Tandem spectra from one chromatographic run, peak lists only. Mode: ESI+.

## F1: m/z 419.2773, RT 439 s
m/e	RelativeIntensity %
65.975	4
97.102	5
119.083	5
125.993	4
136.078	9
142.069	5
155.071	4
158.083	4
165.059	4
171.066	5
179.122	4
235.124	4
247.950	4
271.067	4
290.209	5
291.996	4
293.128	8
294.137	4
299.032	4
317.060	4
321.137	4
325.196	4
331.152	4
337.239	4
399.238	4
403.890	5
410.871	4
419.277	100

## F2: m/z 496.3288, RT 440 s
m/e	RelativeIntensity %
87.051	6
108.093	7
124.115	6
133.088	23
153.064	6
163.025	7
164.921	8
188.063	6
192.069	6
232.938	6
235.176	6
240.085	8
265.156	6
276.164	9
277.222	6
282.098	7
325.215	6
337.158	6
361.240	7
381.153	6
434.793	6
435.333	6
438.229	6
447.298	9
448.318	6
493.282	9
494.566	8
496.332	100

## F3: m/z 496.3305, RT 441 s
m/e	RelativeIntensity %
87.041	9
101.022	9
109.064	9
158.080	9
172.092	13
175.108	9
180.102	10
203.105	10
231.166	9
247.124	11
263.150	9
270.273	9
276.158	23
277.163	12
282.215	11
299.114	10
301.144	10
303.088	8
322.109	9
322.164	21
353.248	10
357.180	9
375.157	10
393.206	12
394.204	13
416.215	10
479.255	8
496.333	100

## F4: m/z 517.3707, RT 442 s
m/e	RelativeIntensity %
66.045	12
109.103	10
130.087	21
173.128	11
177.115	16
188.071	12
190.129	11
193.118	11
195.026	11
199.114	10
200.932	11
214.115	10
227.221	10
237.168	12
240.080	25
247.019	10
263.082	13
268.120	13
275.163	12
278.056	11
283.134	11
310.146	10
320.972	11
421.201	11
429.190	10
441.161	10
451.053	11
517.374	100

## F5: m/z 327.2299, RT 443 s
m/e	RelativeIntensity %
86.096	10
91.054	9
95.090	13
107.094	13
109.064	10
120.089	10
121.097	11
123.098	11
123.123	12
127.078	12
137.059	12
142.094	11
186.225	19
187.226	11
203.077	10
204.067	10
224.902	11
247.118	12
262.158	14
282.068	12
283.197	14
287.192	10
288.028	10
308.297	12
322.020	14
322.213	12
325.219	16
327.229	100

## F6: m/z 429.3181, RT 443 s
m/e	RelativeIntensity %
83.089	6
98.069	4
109.103	5
123.072	4
130.091	6
138.995	4
143.098	4
147.116	5
152.068	4
156.987	4
166.102	4
166.133	5
170.089	4
175.074	6
180.873	4
185.130	4
186.116	4
238.074	4
254.199	4
281.041	4
311.295	20
359.183	4
371.180	4
372.257	4
374.207	5
377.216	4
411.358	4
429.319	100

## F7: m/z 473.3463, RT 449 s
m/e	RelativeIntensity %
89.061	6
93.072	6
116.074	5
143.124	5
153.058	5
172.102	5
175.119	4
186.035	4
191.013	6
195.106	5
208.954	5
211.092	6
225.068	11
226.072	7
232.119	5
239.054	4
240.081	4
247.193	5
254.096	4
265.208	8
284.182	5
300.212	4
360.202	5
363.183	8
374.230	4
416.272	5
447.300	4
473.346	100

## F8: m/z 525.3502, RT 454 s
m/e	RelativeIntensity %
82.951	3
87.047	3
89.063	4
107.054	4
126.058	3
172.096	12
227.029	4
240.087	3
243.268	3
249.112	5
254.099	6
254.278	3
297.239	10
301.139	3
306.029	3
322.145	3
327.200	4
327.227	4
331.209	3
365.187	3
389.251	6
448.305	4
453.196	3
467.273	3
497.024	3
503.314	5
505.333	3
525.351	100

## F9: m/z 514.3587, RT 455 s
m/e	RelativeIntensity %
101.102	16
117.091	38
121.108	14
147.118	15
165.056	16
165.164	14
175.135	17
212.097	15
243.984	14
252.105	16
254.101	22
260.943	15
268.977	14
287.129	14
297.239	40
303.133	15
313.199	33
331.208	26
371.240	33
389.252	57
433.869	14
447.293	100
448.301	14
481.277	15
487.324	14
503.328	15
505.331	44
506.334	17

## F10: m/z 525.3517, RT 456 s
m/e	RelativeIntensity %
101.098	3
117.090	3
159.079	3
173.095	3
175.141	3
183.215	4
212.086	3
223.126	3
239.128	3
254.097	3
256.177	3
261.865	3
282.182	3
308.018	3
309.174	2
330.066	3
331.210	4
365.203	3
367.226	4
447.296	3
481.965	3
487.322	4
495.837	3
501.341	3
519.100	3
523.278	3
523.728	3
525.351	100

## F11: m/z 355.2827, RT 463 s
m/e	RelativeIntensity %
69.932	12
84.045	9
95.089	9
101.044	12
109.102	8
121.104	11
127.096	8
132.104	9
132.992	9
136.035	9
136.107	19
136.989	10
137.104	9
144.092	10
145.083	8
151.119	9
159.086	9
164.105	10
165.115	9
193.192	8
210.786	9
237.156	8
247.056	9
265.866	8
268.299	10
272.884	10
312.089	10
355.283	100

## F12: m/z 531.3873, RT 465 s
m/e	RelativeIntensity %
100.078	3
117.072	3
117.095	3
155.857	3
164.927	3
172.100	4
182.025	3
190.078	3
193.016	3
199.089	3
209.115	3
213.114	3
218.033	3
236.166	3
254.104	6
264.154	3
281.108	3
301.961	3
327.020	3
327.217	3
335.225	3
343.221	4
347.248	3
362.242	3
379.293	3
464.280	3
517.198	3
531.389	100

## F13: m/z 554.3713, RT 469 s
m/e	RelativeIntensity %
135.051	3
136.116	3
149.097	3
172.099	4
176.141	4
186.111	5
201.136	3
212.084	2
214.124	3
216.143	3
226.955	4
234.153	4
244.141	4
254.102	4
262.146	4
278.179	3
278.236	2
301.137	3
308.148	6
309.163	4
331.214	2
336.221	3
389.252	6
419.157	3
447.303	3
469.353	3
529.370	4
554.371	100

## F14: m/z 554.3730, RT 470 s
m/e	RelativeIntensity %
110.062	2
117.090	7
150.094	2
172.097	2
198.119	2
226.951	2
235.153	3
236.134	2
240.088	2
244.135	3
301.139	2
308.150	3
313.199	3
327.233	2
341.193	2
344.229	2
372.245	2
380.199	2
389.253	3
390.251	3
412.206	2
447.288	2
493.269	2
505.331	3
529.247	2
546.990	2
551.296	2
554.374	100

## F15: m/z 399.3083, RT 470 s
m/e	RelativeIntensity %
77.881	5
91.054	5
108.091	4
114.088	4
125.034	4
125.098	4
133.083	4
155.869	4
156.980	4
172.089	4
178.986	3
186.111	4
196.046	4
196.068	4
215.105	5
217.036	4
217.114	4
256.200	4
273.090	4
279.159	4
288.842	5
289.140	4
298.317	4
299.369	4
344.756	4
397.239	7
397.330	5
399.310	100

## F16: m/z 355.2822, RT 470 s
m/e	RelativeIntensity %
87.043	9
99.048	11
99.064	13
109.100	8
119.089	10
133.102	8
133.125	9
137.095	8
141.110	8
146.103	12
147.092	9
150.140	8
165.093	8
172.992	9
183.132	11
192.103	10
211.063	9
217.080	9
245.234	8
245.801	8
285.299	10
304.821	8
314.214	8
319.127	9
322.270	9
331.203	8
331.257	9
355.283	100

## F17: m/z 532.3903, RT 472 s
m/e	RelativeIntensity %
87.046	57
107.084	30
108.091	40
115.076	49
117.091	53
118.096	33
120.975	34
132.083	33
157.124	33
172.098	58
177.095	32
195.106	32
242.103	40
254.100	41
258.115	36
259.788	33
264.160	45
280.016	33
283.061	33
290.219	32
309.171	30
309.228	43
354.127	32
357.122	31
359.218	31
395.248	35
528.337	34
532.395	100

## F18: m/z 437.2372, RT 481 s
m/e	RelativeIntensity %
81.070	8
89.064	9
105.039	13
133.086	8
136.074	12
141.129	8
147.118	9
148.113	8
149.131	10
164.929	7
170.102	8
173.102	9
182.911	10
184.887	14
190.020	7
226.135	8
229.152	9
249.194	9
265.225	9
272.181	8
322.078	7
345.225	9
354.135	8
357.216	10
397.258	9
416.183	8
435.304	10
437.236	100

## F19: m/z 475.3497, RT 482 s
m/e	RelativeIntensity %
121.068	8
133.086	8
138.055	25
147.121	10
150.140	8
167.071	10
172.107	8
173.023	9
175.115	11
186.086	8
187.107	8
194.097	8
220.060	8
225.068	10
233.126	8
233.995	8
236.168	8
243.131	9
244.131	9
258.080	8
271.080	8
341.196	8
357.246	12
378.301	37
379.298	17
420.195	8
447.362	8
475.354	100

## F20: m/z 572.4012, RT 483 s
m/e	RelativeIntensity %
117.091	28
164.926	17
184.890	19
186.114	27
210.147	25
218.277	19
254.098	17
263.212	22
313.199	38
314.270	19
328.038	17
340.214	32
376.255	19
389.249	89
389.293	22
390.255	29
407.238	22
429.276	26
447.294	100
448.299	28
475.291	17
505.329	28
512.355	28
561.363	18
563.380	38
569.315	61
570.317	34
570.389	27

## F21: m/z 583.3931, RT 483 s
m/e	RelativeIntensity %
158.086	3
165.092	3
172.096	7
226.952	3
287.095	3
291.015	3
302.153	3
303.040	3
305.243	3
306.263	3
307.224	3
331.206	4
343.226	4
350.263	3
364.159	3
371.233	3
382.210	3
388.237	3
389.255	4
417.762	3
479.343	3
494.409	3
497.320	3
505.340	4
563.372	3
574.425	3
581.349	3
583.393	100

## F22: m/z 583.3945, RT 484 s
m/e	RelativeIntensity %
89.063	2
117.092	4
133.088	3
134.092	2
158.078	2
175.133	2
184.890	2
211.097	3
216.182	3
233.177	3
254.107	2
271.156	2
273.162	2
283.174	2
301.140	3
313.198	2
336.098	2
371.231	3
387.244	2
389.252	6
447.296	4
448.299	2
503.308	2
505.345	5
525.281	3
540.774	2
566.971	2
583.394	100

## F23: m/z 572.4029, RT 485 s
m/e	RelativeIntensity %
117.090	29
140.081	17
157.131	15
171.097	13
175.134	28
184.893	29
233.176	17
313.199	42
331.211	43
343.232	13
371.237	23
387.236	29
389.252	100
390.259	30
407.239	13
429.283	15
437.197	15
445.284	27
447.295	90
448.297	25
505.336	64
506.346	18
506.402	14
563.379	33
569.323	37
570.319	37
570.383	40
570.424	19

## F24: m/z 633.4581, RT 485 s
m/e	RelativeIntensity %
131.089	6
145.908	7
164.926	7
167.034	6
184.890	6
189.133	9
190.107	8
214.130	8
224.101	7
234.016	7
239.113	6
242.955	7
244.855	6
256.200	7
268.244	8
281.895	10
282.122	6
298.191	8
309.252	8
370.166	7
375.147	7
406.183	7
410.240	7
473.352	6
497.324	11
576.309	8
591.280	7
633.458	100

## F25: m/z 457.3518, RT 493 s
m/e	RelativeIntensity %
95.088	9
109.075	7
117.070	6
125.063	7
127.074	8
143.089	7
161.132	6
172.099	6
178.112	6
234.105	7
254.111	9
259.132	10
259.155	7
261.132	24
296.816	7
298.119	6
304.284	7
305.172	7
321.241	8
323.182	8
335.125	7
343.219	7
356.211	6
391.256	7
392.212	7
437.056	7
455.314	10
457.351	100

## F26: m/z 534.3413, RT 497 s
m/e	RelativeIntensity %
128.071	3
130.078	2
139.047	2
166.050	2
172.096	3
179.117	2
204.093	2
222.111	7
222.147	2
251.179	2
267.128	3
281.235	2
319.262	2
335.218	5
365.158	2
367.014	2
395.257	2
422.216	15
422.275	3
423.225	8
423.400	2
465.265	2
475.306	5
475.378	2
478.279	5
479.282	3
497.251	4
534.342	100

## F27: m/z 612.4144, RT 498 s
m/e	RelativeIntensity %
100.078	3
105.080	3
117.088	5
184.896	3
187.045	3
229.156	3
233.174	4
250.077	3
263.096	3
271.163	3
286.103	3
332.229	3
333.160	3
334.209	3
334.973	3
350.241	3
382.183	3
390.261	4
400.224	4
471.171	3
472.261	3
505.336	4
515.221	3
563.403	3
592.784	3
601.571	3
605.097	3
612.415	100

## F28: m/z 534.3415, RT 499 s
m/e	RelativeIntensity %
98.060	4
110.941	3
116.977	3
143.072	3
149.090	3
172.097	5
189.019	4
190.931	4
211.078	3
217.002	3
231.095	3
243.861	3
264.171	3
293.221	3
315.040	3
359.234	3
363.178	3
366.156	3
407.094	4
422.214	31
423.219	8
425.213	4
474.319	3
478.279	5
479.291	3
497.278	3
531.285	4
534.342	100

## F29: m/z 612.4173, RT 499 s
m/e	RelativeIntensity %
99.048	2
117.089	3
139.121	2
163.040	2
176.136	2
184.893	2
213.044	3
233.816	2
266.140	2
317.033	2
327.233	3
329.192	2
331.316	2
333.243	3
371.246	3
389.256	3
418.495	2
419.276	2
421.407	2
444.212	2
447.290	2
495.095	2
505.340	2
530.040	2
546.332	2
554.484	2
610.896	2
612.417	100

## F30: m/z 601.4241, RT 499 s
m/e	RelativeIntensity %
101.061	13
117.091	50
149.060	11
161.082	12
163.113	39
175.135	13
176.138	16
219.177	14
233.177	14
255.154	16
267.122	70
313.196	14
314.193	11
323.189	59
331.213	26
332.209	13
371.239	23
389.252	47
415.174	20
445.291	14
447.296	100
448.296	11
471.240	16
505.339	46
506.342	14
527.293	13
563.375	17
564.384	14

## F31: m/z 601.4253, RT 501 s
m/e	RelativeIntensity %
99.084	24
115.077	21
117.092	63
163.114	18
175.132	18
176.139	16
233.171	17
239.091	26
255.155	18
267.126	36
271.154	23
311.185	18
313.199	44
331.095	14
331.213	40
371.241	23
387.244	23
389.253	100
390.257	28
429.289	27
445.269	26
447.296	90
448.304	44
487.323	17
503.337	33
505.337	68
506.341	15
563.379	49

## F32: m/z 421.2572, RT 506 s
m/e	RelativeIntensity %
109.104	16
110.074	21
131.046	18
135.046	22
135.126	26
149.919	16
150.133	18
153.058	54
155.027	17
155.068	20
158.076	17
160.097	21
171.065	48
171.139	100
171.162	20
172.099	53
177.021	18
185.034	19
210.983	18
219.987	17
227.132	21
229.020	21
236.126	20
322.961	18
349.204	17
394.922	18
419.321	25
421.262	55

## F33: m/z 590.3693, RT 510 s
m/e	RelativeIntensity %
135.079	6
189.123	9
216.139	11
234.148	14
235.130	10
244.133	8
245.139	7
253.117	6
262.153	11
278.143	7
280.154	39
284.151	8
287.143	6
358.203	8
415.276	6
416.205	6
418.219	11
419.224	12
470.322	19
476.231	7
478.243	11
525.285	11
528.323	9
530.348	49
531.348	17
532.357	7
588.355	14
590.370	100

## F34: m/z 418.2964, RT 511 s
m/e	RelativeIntensity %
73.016	7
120.096	8
127.918	7
143.089	7
146.060	6
148.058	8
158.071	6
173.066	6
178.124	8
182.163	8
186.112	6
202.105	6
217.051	7
250.109	7
299.990	6
305.214	8
306.169	14
307.166	14
322.129	7
333.808	7
361.374	7
371.224	8
371.249	6
378.234	7
401.439	6
413.893	6
416.273	12
418.294	100

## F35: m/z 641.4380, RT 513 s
m/e	RelativeIntensity %
133.989	2
158.081	2
159.085	3
175.139	2
184.889	2
187.127	2
198.062	2
271.154	2
284.813	2
313.208	2
319.228	2
331.206	2
346.789	2
352.108	2
371.289	2
389.261	4
429.292	2
444.303	2
489.222	2
504.324	2
505.345	2
547.407	2
563.381	2
574.919	2
622.431	2
627.765	2
636.201	2
641.438	100

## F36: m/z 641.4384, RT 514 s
m/e	RelativeIntensity %
117.092	2
129.092	1
141.167	1
151.146	1
175.129	2
197.114	1
227.156	2
233.177	2
310.873	1
331.213	3
332.241	1
353.138	1
363.266	1
372.151	1
389.250	3
447.297	3
448.298	2
504.329	1
505.339	3
506.349	2
522.253	1
545.390	2
563.375	1
589.238	1
612.972	1
634.126	1
639.365	2
641.439	100

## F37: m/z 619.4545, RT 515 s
m/e	RelativeIntensity %
87.050	28
99.081	29
108.086	79
115.081	41
117.094	100
144.082	31
151.141	27
157.145	28
172.099	47
175.138	56
176.137	33
186.967	41
216.174	29
233.121	27
239.092	26
261.124	32
283.226	26
311.938	29
317.171	29
353.987	27
416.943	28
457.997	29
477.994	66
516.577	28
540.009	95
552.777	26
558.025	66
617.457	80

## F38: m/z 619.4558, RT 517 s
m/e	RelativeIntensity %
79.066	45
101.099	36
103.993	36
108.089	50
117.092	82
118.094	45
148.022	43
172.098	42
175.140	64
184.895	71
193.152	55
197.131	36
279.163	47
299.188	37
316.959	38
327.237	37
329.957	55
332.272	51
358.154	39
393.969	53
477.991	100
479.062	39
494.097	40
540.015	87
562.400	37
579.336	39
617.381	43
617.463	92

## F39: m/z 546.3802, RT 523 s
m/e	RelativeIntensity %
144.068	6
145.106	8
149.095	10
188.050	8
190.117	7
197.841	6
214.131	6
217.122	7
217.196	7
235.133	12
239.157	7
244.132	6
250.185	8
258.150	10
276.165	11
308.147	8
322.123	7
325.026	6
378.231	21
432.235	14
434.254	44
435.255	7
438.246	6
460.677	8
481.257	14
486.281	8
544.367	9
546.379	100

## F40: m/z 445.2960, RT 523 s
m/e	RelativeIntensity %
97.104	12
102.066	16
144.073	12
159.989	13
162.916	13
184.891	13
194.120	11
195.141	14
201.204	12
206.129	14
218.951	11
235.007	11
257.010	13
287.140	11
297.194	13
307.267	11
315.100	11
321.063	11
326.037	14
327.251	12
363.827	12
374.025	12
389.224	26
398.232	11
399.172	14
399.280	11
402.220	12
445.294	100

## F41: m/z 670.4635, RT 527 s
m/e	RelativeIntensity %
115.077	2
157.103	2
158.978	2
172.102	3
184.887	3
272.204	3
277.161	2
311.304	3
313.206	4
315.209	2
331.215	2
343.210	5
361.212	3
362.220	2
363.172	2
371.247	3
379.219	3
388.247	2
389.255	4
421.259	8
422.256	3
505.339	6
608.427	2
608.466	2
621.429	3
652.325	2
667.413	3
670.463	100

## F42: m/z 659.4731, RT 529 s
m/e	RelativeIntensity %
117.093	31
175.137	100
180.072	16
197.117	20
249.241	16
253.882	16
255.156	19
313.202	19
331.212	37
371.245	21
377.221	16
389.254	62
429.292	22
442.299	16
445.278	19
447.300	92
448.302	28
487.333	19
504.327	16
505.341	96
506.344	21
507.340	21
519.265	25
563.387	43
564.386	19
603.409	19
621.433	29
622.452	17

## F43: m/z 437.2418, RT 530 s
m/e	RelativeIntensity %
113.098	6
120.086	9
153.018	7
158.082	7
165.163	7
168.044	6
175.032	7
175.996	6
178.900	7
182.164	6
185.896	6
189.138	9
193.167	7
213.121	6
245.132	7
271.870	6
279.138	6
311.058	7
329.173	6
332.209	7
335.875	6
336.254	7
369.275	7
390.313	8
396.269	6
399.242	6
435.246	7
437.245	100

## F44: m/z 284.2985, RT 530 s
m/e	RelativeIntensity %
82.066	14
101.061	13
102.093	11
115.964	19
116.111	10
116.972	16
121.103	10
130.128	11
135.103	10
136.124	10
137.098	10
142.131	9
145.049	10
149.101	12
187.194	10
189.877	9
192.879	16
192.935	10
194.869	10
199.105	10
201.131	10
202.109	11
210.888	12
216.114	9
228.897	15
230.921	10
238.889	11
284.300	100

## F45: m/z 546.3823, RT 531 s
m/e	RelativeIntensity %
122.059	15
133.087	16
163.120	12
177.090	30
186.116	11
187.109	11
201.132	12
276.165	14
304.119	23
307.196	12
339.198	11
343.079	12
350.285	12
357.980	12
368.790	12
373.182	13
378.241	24
416.242	24
417.262	12
433.247	16
434.261	35
435.262	11
459.413	12
463.453	13
467.712	12
481.271	19
544.361	27
546.383	100

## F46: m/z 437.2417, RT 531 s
m/e	RelativeIntensity %
107.086	7
109.103	11
130.087	7
168.996	7
170.997	7
176.975	6
184.893	11
186.927	6
199.007	6
204.117	7
205.036	6
211.077	6
214.254	6
226.036	6
231.054	6
237.152	7
240.090	6
242.292	6
316.003	6
318.155	6
344.184	6
367.204	6
381.324	6
393.279	6
419.361	6
435.216	8
435.465	6
437.242	100

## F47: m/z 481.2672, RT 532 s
m/e	RelativeIntensity %
101.063	8
125.095	5
133.091	5
142.976	6
158.086	7
172.103	5
195.116	5
203.119	5
225.047	4
229.040	6
240.084	5
247.083	6
264.845	5
265.101	4
284.819	5
317.173	5
321.246	5
332.172	5
356.818	5
397.226	4
401.226	5
434.217	4
435.203	4
461.434	5
476.882	5
478.330	5
479.327	5
481.268	100

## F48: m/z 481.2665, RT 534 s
m/e	RelativeIntensity %
112.954	5
116.072	11
117.090	6
129.076	6
169.063	5
172.096	14
184.891	10
197.087	6
197.129	5
198.143	5
208.026	7
210.112	5
226.119	5
228.242	6
230.993	5
245.230	5
252.129	5
254.112	7
308.118	5
313.156	5
315.228	5
349.176	5
366.197	5
366.251	5
387.218	5
415.225	5
478.331	6
481.269	100

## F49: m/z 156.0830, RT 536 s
m/e	RelativeIntensity %
77.038	12
105.054	10
129.074	15
130.090	9
145.065	7
154.077	15
156.082	100

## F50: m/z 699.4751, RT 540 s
m/e	RelativeIntensity %
101.062	3
102.054	2
184.887	2
221.019	3
256.087	2
263.079	2
270.148	3
289.142	2
305.094	2
311.299	2
328.786	3
330.760	2
337.110	3
372.229	2
373.242	3
389.253	5
390.091	2
441.925	3
447.297	3
505.334	4
524.477	2
545.353	2
553.156	2
567.499	2
621.428	3
641.612	2
697.697	3
699.475	100

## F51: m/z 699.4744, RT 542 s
m/e	RelativeIntensity %
80.870	2
105.909	2
117.091	4
157.107	2
157.126	2
162.905	3
175.134	2
184.889	2
186.132	2
240.137	2
254.109	2
264.092	2
302.205	2
306.676	2
331.205	2
389.245	3
434.787	2
447.290	5
448.295	2
505.321	3
568.047	2
595.494	2
638.481	2
643.429	2
649.724	2
679.921	2
691.628	2
699.475	100

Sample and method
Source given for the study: environmental samples
MS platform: maXis
Preparation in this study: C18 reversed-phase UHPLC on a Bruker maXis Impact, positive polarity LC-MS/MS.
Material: bacterial isolate
Setting: cave
Dataset: Cave Bacteria Metabolic Profiling
